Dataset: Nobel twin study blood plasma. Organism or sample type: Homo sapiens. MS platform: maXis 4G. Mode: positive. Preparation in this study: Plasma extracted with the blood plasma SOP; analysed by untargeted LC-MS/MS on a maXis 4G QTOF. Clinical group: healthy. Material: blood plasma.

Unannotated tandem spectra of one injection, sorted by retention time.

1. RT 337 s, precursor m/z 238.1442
#mass,rel. int.
109.0635,3
119.0845,2
123.0809,4
135.0783,2
136.1114,8
137.0923,4
148.0766,6
150.1234,3
161.9914,3
162.0382,2
178.1218,73
179.1270,7
180.1295,5
238.1421,100

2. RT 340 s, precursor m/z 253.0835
#mass,rel. int.
74.9749,9
95.0713,9
109.1026,9
135.0776,9
135.1175,12
136.1218,10
143.0391,10
151.1095,12
158.0712,9
167.1377,25
172.0883,12
185.0991,24
187.1024,11
193.1721,9
195.1397,100
199.0245,12
205.1622,14
219.1555,14
221.0159,9
232.9847,9
237.1533,11
253.0861,99

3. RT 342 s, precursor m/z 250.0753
#mass,rel. int.
110.9851,7
111.9842,9
115.0606,10
131.0014,8
135.8199,7
144.0562,7
153.0706,8
154.0777,17
155.0819,18
158.0720,25
159.0748,7
162.0453,11
170.0748,24
171.0832,11
177.0960,7
185.0956,100
185.9898,9
186.0476,7
222.0323,9
231.1035,21
237.0785,9
250.0734,7

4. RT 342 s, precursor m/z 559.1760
#mass,rel. int.
185.0993,96
225.0601,28
256.0008,23
275.0710,28
278.0495,29
280.0987,26
287.0611,20
289.0332,19
305.0727,29
323.0813,42
333.1802,23
474.8751,19
499.2191,21
516.1360,24
517.1047,60
517.1472,100
518.1564,58
539.1411,22
539.5511,20
540.1428,22
540.1815,25
541.1373,20

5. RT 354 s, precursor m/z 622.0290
#mass,rel. int.
164.9596,3
171.9505,4
228.9023,3
231.9207,3
245.9407,7
254.9267,3
289.9430,5
291.9312,5
299.1335,4
321.0670,3
325.1159,23
326.1187,3
331.9522,4
339.2208,3
349.9459,3
405.0463,3
475.9913,5
477.9924,5
540.0086,8
558.0214,5
620.3607,5
622.0316,100

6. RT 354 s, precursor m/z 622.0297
#mass,rel. int.
131.0753,3
169.1037,4
212.9148,7
223.9348,4
229.9204,5
247.9354,3
265.9467,3
289.9465,11
290.9359,3
311.9437,5
312.9424,4
325.1135,12
325.1808,4
349.9676,5
351.9546,4
444.3657,4
455.9842,5
477.9774,5
540.0073,11
558.0241,5
561.0126,4
622.0303,100

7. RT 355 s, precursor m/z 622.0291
#mass,rel. int.
168.0021,3
186.9630,6
204.9723,3
226.9147,4
227.9264,4
228.9109,3
245.9335,3
247.9320,4
251.9161,3
261.0375,3
270.9177,3
289.9155,3
308.9409,4
326.1195,3
329.9524,4
349.9599,3
540.0100,16
541.0012,3
558.0129,4
600.3218,4
620.3688,4
622.0304,100

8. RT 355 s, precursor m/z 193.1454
#mass,rel. int.
82.0638,40
83.0727,100
84.0791,10
104.0117,10
110.0953,16
119.0496,16
129.0570,15
135.0430,39
136.0472,7
137.0548,15
138.0546,11
138.1313,10
139.1320,14
149.0199,10
149.0829,9
153.0740,13
153.9585,11
158.9992,7
168.9459,15
171.1024,11
172.0076,8
181.0124,10

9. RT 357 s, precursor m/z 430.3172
#mass,rel. int.
85.0285,17
123.0793,9
191.8621,11
200.8497,11
201.1580,8
212.1324,7
218.0457,9
223.2028,21
253.1970,8
284.9382,10
287.2125,27
303.0578,9
306.0860,9
320.6541,9
333.7548,12
335.0347,10
338.8768,8
348.0285,7
395.2315,8
400.6519,11
416.1989,8
430.3194,100

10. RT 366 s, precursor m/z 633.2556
#mass,rel. int.
145.0461,5
162.0754,6
188.0742,7
190.0861,8
225.1041,14
240.0908,6
253.0985,10
255.1174,10
271.1442,6
299.1385,92
300.1491,14
317.1133,9
327.1349,11
328.1340,7
357.1691,5
409.1551,7
413.2322,5
427.1579,12
429.1754,9
454.5506,7
456.3058,5
633.2551,100

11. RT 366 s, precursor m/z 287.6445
#mass,rel. int.
86.0974,37
95.0843,31
104.1072,24
112.9898,18
130.9991,18
134.9858,13
136.9307,23
159.0402,14
162.9432,36
172.9525,17
180.9582,26
184.0705,100
196.9284,17
198.9708,26
216.0910,15
216.9813,14
229.1839,13
237.9822,17
240.1010,53
242.2440,20
252.9592,16
278.1200,18

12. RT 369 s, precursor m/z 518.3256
#mass,rel. int.
81.0696,17
104.1051,87
107.0459,21
150.1016,15
173.1346,14
184.0727,100
225.0992,15
286.0868,18
297.0352,15
323.2746,18
342.2124,33
344.2482,15
354.1557,15
358.3088,16
367.2294,17
405.2206,15
424.1594,17
481.0906,14
500.2309,19
516.3867,16
516.4895,23
518.3283,50

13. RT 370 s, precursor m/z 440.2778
#mass,rel. int.
81.0713,7
86.0990,6
104.1062,29
134.9299,6
184.0718,57
186.0808,5
265.1551,10
306.0064,7
321.0403,7
341.1418,5
363.1343,5
368.9959,7
381.0988,8
388.1837,5
396.9959,5
398.0879,8
405.1946,6
420.1751,6
422.2751,7
438.2437,12
438.2924,12
440.2800,100

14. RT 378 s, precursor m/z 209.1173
#mass,rel. int.
97.9918,8
133.0092,5
135.0465,27
136.0443,11
137.9749,9
139.0355,25
149.0771,8
151.0754,4
153.0522,51
154.0563,8
167.0153,10
168.9966,13
176.0954,11
185.0919,14
202.9989,8
209.1193,100

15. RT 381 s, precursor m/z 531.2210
#mass,rel. int.
99.8563,3
104.1075,17
151.1091,3
175.0271,3
184.0736,45
186.0566,4
277.0615,4
283.2382,4
290.2071,3
317.0910,4
337.0045,3
351.1656,4
355.1845,22
356.1927,5
413.2372,6
465.2401,5
481.2447,4
485.2177,5
486.1343,4
510.8383,3
514.3696,3
531.2187,100

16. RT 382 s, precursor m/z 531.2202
#mass,rel. int.
80.9446,8
81.0372,11
86.0953,13
104.1071,32
124.9997,8
163.1322,9
166.0619,18
184.0719,94
186.0536,8
200.0381,8
215.0798,18
228.1290,8
309.1832,16
313.0194,8
355.1905,30
356.1712,8
358.9183,8
417.7016,9
518.3364,9
528.1845,8
529.3356,8
531.2233,100

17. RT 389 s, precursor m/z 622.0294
#mass,rel. int.
126.9844,4
171.1188,3
223.9295,5
225.0855,3
227.9235,4
228.9074,3
252.1229,3
254.9346,4
269.0905,3
269.9380,3
287.9425,3
290.9228,5
291.9383,4
332.9278,3
393.9668,4
462.5399,3
475.9937,5
477.9867,4
481.7792,3
540.0034,16
620.4183,3
622.0287,100

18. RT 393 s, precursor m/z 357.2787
#mass,rel. int.
81.0750,5
85.0275,5
88.1211,4
102.0286,4
107.0869,12
147.1131,6
149.1337,7
153.0932,10
161.1344,11
167.1084,6
169.1254,6
193.1305,5
209.1620,7
215.1759,13
222.1201,5
229.1961,10
235.1675,7
291.1568,6
321.2580,4
337.2162,7
339.2636,10
357.2794,100

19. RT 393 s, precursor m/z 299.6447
#mass,rel. int.
81.0672,28
86.0978,33
91.0532,56
93.0715,55
104.1062,86
105.0649,28
107.0856,27
112.9939,27
118.9207,48
119.0839,54
148.0374,46
152.0083,33
162.9494,100
168.9517,40
184.0714,83
198.9691,64
210.9756,38
235.2030,31
241.0983,27
249.1077,28
268.0304,33
293.1290,29

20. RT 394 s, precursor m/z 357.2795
#mass,rel. int.
81.0684,10
85.0311,10
101.0621,10
117.0654,8
129.1003,13
130.0854,9
145.1004,14
149.1301,16
150.1366,13
159.1181,10
161.1310,20
163.1146,8
175.1472,13
188.0733,8
215.1776,10
247.1664,21
261.1853,18
275.2030,11
339.2792,14
340.2884,9
355.2782,9
357.2776,100

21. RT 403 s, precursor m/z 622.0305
#mass,rel. int.
147.1182,5
227.9221,4
229.9214,5
255.2110,43
256.2195,9
273.2202,22
274.2251,6
285.2549,4
288.9225,4
331.9494,4
411.2980,4
413.9783,3
429.3011,4
447.3145,4
448.3188,5
449.2548,18
450.2568,5
475.9937,4
477.9913,4
540.0046,12
541.0157,6
622.0290,100

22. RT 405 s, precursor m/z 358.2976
#mass,rel. int.
84.0613,9
84.0814,21
85.0297,20
98.0681,5
121.0714,7
129.0738,7
130.0847,13
137.1317,5
147.1149,11
155.1395,5
156.0968,8
173.0948,5
193.9992,5
231.1387,7
260.8553,7
281.2327,9
294.2839,10
295.2879,16
299.2201,18
303.9722,6
316.9707,6
358.2951,100

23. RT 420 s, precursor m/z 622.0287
#mass,rel. int.
104.1089,5
125.9916,3
185.9522,6
223.9334,5
242.9304,3
243.9351,4
247.9339,6
299.1283,3
329.9514,3
331.1012,3
393.9663,4
396.9699,4
413.9756,6
414.9748,5
420.7479,4
437.1962,5
455.9922,4
469.0038,3
475.9902,6
506.2508,7
540.0070,12
622.0292,100

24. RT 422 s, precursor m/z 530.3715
#mass,rel. int.
76.0321,8
80.9477,8
85.0281,15
140.0022,8
153.0559,8
161.0258,7
171.1306,8
183.0605,10
183.0995,7
184.0738,22
196.8092,13
290.9724,8
315.2553,12
353.2729,13
377.8065,8
384.2116,7
458.3537,14
459.8058,8
471.1502,9
519.0329,10
528.2922,15
530.3727,100

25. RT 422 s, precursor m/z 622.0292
#mass,rel. int.
146.9754,4
154.9978,3
165.0915,5
167.1083,4
212.9190,15
227.9254,6
229.9252,4
232.9199,5
245.9380,4
250.9125,6
252.9935,4
254.9222,5
270.0000,6
331.9439,4
413.9779,5
415.9712,8
455.9853,7
476.0096,4
477.9874,4
540.0087,7
620.3130,4
622.0295,100

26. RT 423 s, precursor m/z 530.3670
#mass,rel. int.
95.0842,11
156.0753,13
162.9492,11
175.1110,12
184.0738,19
192.9946,13
198.0385,11
223.1089,10
234.8556,11
251.2226,12
312.6680,17
316.2543,30
316.8159,11
359.1665,11
409.1969,11
409.4265,11
414.2562,11
449.3037,12
458.3426,31
489.9732,12
504.3151,13
530.3691,100

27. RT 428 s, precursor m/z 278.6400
#mass,rel. int.
81.0699,21
86.0988,19
104.1050,40
111.9816,20
112.9894,21
119.0208,30
119.0891,19
125.0010,37
148.0232,23
149.0144,20
150.0401,21
162.9603,21
163.9913,23
166.0588,22
180.9577,36
184.0738,100
185.0789,60
217.9901,26
240.1079,35
248.1300,32
270.1305,22
277.1389,26

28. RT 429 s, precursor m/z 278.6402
#mass,rel. int.
95.0846,40
104.1092,100
111.0795,48
118.0426,55
124.0001,64
133.0733,39
136.9325,54
137.1171,38
151.0747,35
155.1415,51
162.9512,39
184.0740,67
190.0636,41
209.9917,54
210.9623,35
215.1232,42
219.1691,74
221.1107,79
223.7691,49
231.1737,38
240.0923,36
271.1616,52

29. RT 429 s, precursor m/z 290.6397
#mass,rel. int.
86.0970,22
93.0755,19
104.1081,37
112.9910,70
118.0757,13
118.9194,35
119.0237,16
120.0443,14
123.1237,16
154.9401,20
162.9463,22
167.0432,14
176.9433,15
181.0316,16
184.0743,100
198.9733,15
210.9691,14
237.0868,13
239.1760,13
240.1020,46
247.1194,22
289.1296,21

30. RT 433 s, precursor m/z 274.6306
#mass,rel. int.
95.0862,50
98.9737,30
107.0878,40
118.9201,30
137.1297,44
146.9754,32
147.1185,84
149.1007,34
165.0488,34
181.0320,70
184.0721,51
195.0609,36
213.9457,31
214.9359,100
223.9991,32
237.0069,59
237.9984,45
245.1079,53
251.0075,36
255.0239,37
257.1512,35
264.1445,61

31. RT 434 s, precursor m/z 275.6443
#mass,rel. int.
86.0959,20
93.0587,13
95.0827,19
104.1081,28
121.1028,19
126.0025,10
131.0002,12
158.0413,15
168.9072,11
176.9908,11
184.0724,100
188.9294,16
189.0008,15
203.0291,13
214.9418,24
229.9251,13
237.9933,18
240.0944,21
252.9517,16
256.0009,34
258.0025,12
270.9637,16

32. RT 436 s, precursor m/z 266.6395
#mass,rel. int.
81.0736,16
84.9594,11
86.0979,12
104.1071,52
112.9910,94
113.9971,11
118.9197,17
124.9996,14
131.0017,47
136.9301,22
158.0363,20
162.9467,30
166.0621,16
167.0424,22
172.9504,15
180.9561,26
184.0753,100
185.0775,37
192.9601,11
210.9747,14
240.0325,20
258.0421,11

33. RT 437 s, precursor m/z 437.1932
#mass,rel. int.
97.0613,2
179.0504,2
184.0729,8
197.0766,2
221.0825,2
239.0947,3
239.1630,3
275.0948,3
275.2023,3
297.2460,3
300.9768,2
303.1179,3
337.2016,3
339.2187,4
351.6732,3
369.0436,2
391.2211,3
391.3347,2
417.2249,4
417.3263,2
435.2345,5
437.1945,100

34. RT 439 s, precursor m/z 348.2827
#mass,rel. int.
84.0801,5
102.0924,29
107.0841,5
123.0033,5
123.1193,6
136.9297,11
137.0265,7
191.1008,7
213.1261,5
228.9723,5
233.0182,5
255.2311,21
265.0594,5
270.1494,6
302.1973,8
312.2982,17
313.2959,7
331.1584,7
337.0258,7
337.2006,6
345.1198,6
348.2827,100

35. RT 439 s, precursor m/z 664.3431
#mass,rel. int.
95.0480,34
110.0635,22
123.0614,20
123.0796,20
152.0764,28
184.0727,40
188.0926,74
210.0747,21
276.0688,30
300.9716,23
351.2660,23
362.2800,45
369.0467,20
393.2742,32
562.2939,41
580.3146,66
582.3182,26
582.9919,24
628.3218,45
629.3524,28
646.3389,38
664.3340,100

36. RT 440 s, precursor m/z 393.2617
#mass,rel. int.
127.9666,6
136.9339,5
147.1174,5
149.1008,6
156.0721,6
174.8805,5
175.1106,5
241.0337,5
255.0972,6
259.2371,7
264.2696,7
271.1201,7
315.2254,7
334.1693,6
335.1124,6
355.1906,5
361.7515,6
371.2746,6
378.0332,6
383.7267,6
391.2475,23
393.2594,100

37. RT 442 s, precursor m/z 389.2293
#mass,rel. int.
104.1047,12
143.9380,13
156.0888,12
157.0983,13
172.1137,8
173.1342,9
179.0426,8
185.0987,8
192.9967,11
193.1003,10
202.9676,10
215.0844,10
223.0596,11
246.0905,8
249.1457,9
264.8254,10
284.9464,10
327.2458,9
328.9519,9
332.0279,9
384.9337,9
389.2323,100

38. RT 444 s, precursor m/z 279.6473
#mass,rel. int.
86.0964,23
104.1057,7
112.9909,13
118.9204,11
124.9991,49
131.0036,6
135.9214,5
136.9319,12
154.9408,5
162.9454,13
166.0652,12
167.0445,5
180.9592,11
181.0265,21
184.0732,83
185.0750,5
198.9681,8
216.9766,5
228.9776,5
240.1003,100
241.1031,16
271.1418,8

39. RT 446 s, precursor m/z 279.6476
#mass,rel. int.
86.0974,45
87.0982,6
104.1063,25
112.9907,17
118.9204,13
125.0005,46
131.0016,14
136.9308,23
154.9408,5
162.9434,7
163.9555,6
165.0303,5
166.0625,8
167.0409,6
180.9569,19
181.0262,21
184.0743,99
185.0746,6
192.9572,7
198.9723,9
240.1003,100
241.0997,10

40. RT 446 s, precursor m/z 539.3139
#mass,rel. int.
86.0964,6
124.9994,10
146.9818,6
184.0737,100
337.2737,4
483.2510,4
539.3126,5

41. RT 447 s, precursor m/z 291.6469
#mass,rel. int.
86.0950,25
104.1068,47
112.9891,29
118.9195,14
124.9994,51
136.9308,11
154.9436,13
162.9479,32
169.0230,8
172.9515,8
181.0243,17
184.0742,84
198.9711,7
201.0392,8
216.9801,13
219.1386,9
228.9767,18
230.0788,7
240.0997,100
241.1053,14
249.1867,37
258.0386,8

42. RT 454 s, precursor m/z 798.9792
#mass,rel. int.
86.0971,9
104.1071,100
105.1110,7
146.9819,3
162.9465,3
184.0738,38
240.1010,4
319.1955,6
337.2062,5
473.2003,4
474.2062,4
483.2480,10
484.2494,3
502.3308,8
520.3420,13
539.3092,5
540.3078,3
542.3215,12
543.3200,4
544.3403,5
566.3258,8
798.9839,37

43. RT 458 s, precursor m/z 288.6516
#mass,rel. int.
86.0972,48
104.1033,6
118.9212,10
125.0005,23
136.9267,6
139.0315,16
162.9453,9
166.0611,11
180.9578,14
181.0262,13
184.0732,100
198.9679,18
216.9833,12
240.0257,9
240.0992,89
241.1078,9
256.0888,8
258.0099,7
267.8206,6
268.1474,15
277.1548,15
286.1638,10

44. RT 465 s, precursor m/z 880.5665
#mass,rel. int.
104.1071,4
146.9815,31
184.0721,6
363.2896,9
364.2943,3
385.2733,5
454.2905,4
509.2648,31
510.2674,8
566.3229,4
568.3366,100
569.3426,31
570.3473,6

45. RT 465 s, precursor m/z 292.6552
#mass,rel. int.
81.0683,22
86.0943,47
93.0694,30
104.1054,27
110.9754,21
112.9904,24
118.9206,16
124.9988,97
131.0026,22
135.1185,34
155.9215,16
166.0628,31
180.9563,28
181.0215,27
184.0729,100
198.9663,25
216.9835,28
237.8985,17
240.1003,100
259.0463,17
277.2137,25
284.1484,25

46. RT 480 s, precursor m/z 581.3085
#mass,rel. int.
104.1062,45
135.1175,18
155.0124,99
156.0129,14
161.0941,15
185.0779,23
195.9806,14
222.2258,16
228.9775,22
265.2479,16
276.1069,15
297.1447,19
317.0674,33
339.2197,17
339.2902,100
340.3037,24
475.2104,24
521.1959,16
522.3545,35
533.1490,15
546.3109,16
563.2889,24

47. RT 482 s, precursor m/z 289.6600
#mass,rel. int.
81.0713,38
83.0866,56
86.0970,61
95.0854,19
97.1036,18
104.1063,45
112.9903,17
125.0001,46
153.0204,17
162.9407,18
163.0166,17
167.0457,27
181.0290,22
184.0749,100
188.9273,18
196.9288,29
237.9946,40
240.1019,90
256.0043,60
258.0117,21
272.1449,22
281.1580,32

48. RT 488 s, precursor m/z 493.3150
#mass,rel. int.
86.0953,5
104.1074,44
105.1095,3
124.9996,12
166.0651,3
184.0733,100
185.0735,8
313.2809,4
478.3282,4
493.3133,56

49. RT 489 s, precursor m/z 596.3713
#mass,rel. int.
86.0961,6
97.1035,6
104.1064,48
105.1099,6
121.1021,9
124.9998,8
126.0017,6
162.9502,6
167.0674,9
180.1009,10
184.0730,100
224.9991,6
298.0779,7
301.1552,24
339.2868,41
340.2990,10
419.2714,7
477.7325,7
516.6842,6
535.2847,7
594.3506,12
596.3793,71

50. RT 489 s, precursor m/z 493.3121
#mass,rel. int.
86.0958,6
104.1061,35
125.0009,12
184.0738,100
185.0762,5
258.1111,6
313.2755,3
478.3314,6
493.3125,14

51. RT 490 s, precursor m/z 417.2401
#mass,rel. int.
81.0678,22
84.0824,11
95.0844,17
97.0990,12
123.1207,16
124.9974,10
127.1255,10
137.1306,14
147.0839,11
155.0107,100
157.0178,25
165.1622,11
233.0715,14
245.2248,40
263.2429,66
264.2383,21
323.2729,12
357.1532,18
369.8675,15
383.1911,11
394.2657,14
415.2290,10

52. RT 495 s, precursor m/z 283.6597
#mass,rel. int.
85.1027,22
87.1011,19
97.1001,25
112.1181,19
137.1322,17
142.9792,17
156.9810,16
157.0963,19
162.9427,26
167.0826,19
184.0470,16
184.0734,100
187.0226,16
192.9575,34
196.9291,18
198.9649,31
225.9901,16
240.0749,20
246.2365,22
248.1053,26
250.9803,16
253.9629,17

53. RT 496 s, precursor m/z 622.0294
#mass,rel. int.
97.0982,4
104.1068,6
179.0631,4
184.0745,12
204.9769,5
206.9694,4
232.9276,5
267.9441,5
290.9263,5
291.9304,5
331.9649,6
333.9449,5
351.9565,6
365.3185,6
393.9712,9
413.9754,11
425.3098,5
426.5070,5
477.9886,7
540.0117,7
619.2264,5
622.0286,100

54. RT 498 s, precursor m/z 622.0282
#mass,rel. int.
79.0545,7
81.0686,4
104.1059,14
184.0729,14
185.1082,4
197.0855,4
238.9782,4
247.9344,5
291.2753,4
365.3096,8
366.3117,5
393.9741,13
416.9589,5
462.2764,5
466.7544,4
475.9919,10
501.2373,8
540.0031,19
556.2612,5
565.2145,6
620.2297,5
622.0264,100

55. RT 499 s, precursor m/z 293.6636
#mass,rel. int.
81.0687,24
83.0870,11
86.0964,17
104.1058,45
112.9875,23
118.9200,24
125.0003,20
136.9315,18
158.0373,37
162.9455,20
184.0725,100
210.9682,11
216.9758,12
227.0290,11
240.0999,22
246.9884,14
255.1172,17
264.1217,11
270.9993,11
273.1649,13
277.2177,14
285.1695,14

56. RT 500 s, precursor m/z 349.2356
#mass,rel. int.
93.0302,4
149.1325,4
151.1475,4
163.0157,3
171.0313,3
173.0117,3
180.1461,4
184.0699,17
185.0990,3
187.1463,4
230.0975,4
245.9745,3
247.1299,3
250.1455,4
264.2647,10
272.2092,4
307.2265,5
333.2431,8
335.1615,4
336.0912,4
347.1231,3
349.2337,100

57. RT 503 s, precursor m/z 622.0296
#mass,rel. int.
164.9572,4
184.0718,11
212.9115,3
226.9088,5
243.9379,3
267.9429,5
269.9348,5
270.9241,3
289.9390,4
290.1559,4
297.1213,3
313.1603,4
331.9550,6
332.9347,3
393.9676,4
429.3322,4
477.9992,4
540.0011,10
591.3635,3
619.3058,6
620.4268,4
622.0274,100

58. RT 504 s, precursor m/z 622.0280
#mass,rel. int.
164.9577,4
184.0754,11
206.9707,4
225.9298,7
227.9243,9
229.9299,4
245.9392,7
269.9358,7
282.0771,4
285.9525,4
289.9435,6
290.9239,9
311.9469,4
331.9526,4
341.3136,7
395.9733,4
449.0500,4
457.9853,6
540.0037,18
618.9439,5
620.4277,8
622.0328,100

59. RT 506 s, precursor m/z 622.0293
#mass,rel. int.
104.1085,10
184.0745,32
210.9790,3
212.9139,3
240.0967,4
246.9202,4
267.9416,9
269.9343,4
283.0243,4
289.9445,7
291.9350,6
309.9470,5
326.1793,4
336.9512,4
341.3031,10
393.9755,3
519.8760,3
540.0002,6
558.0222,6
619.9723,4
620.3260,4
622.0275,100

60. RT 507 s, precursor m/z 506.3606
#mass,rel. int.
86.0956,18
87.1004,8
94.0713,4
104.1077,92
105.1114,7
111.1126,5
123.1178,8
124.9985,17
164.0108,4
166.0618,13
181.0242,20
184.0737,80
185.0746,6
240.0989,14
341.2995,10
427.2807,5
445.2788,5
461.2676,4
492.3573,6
503.3516,10
504.3100,14
506.3647,100
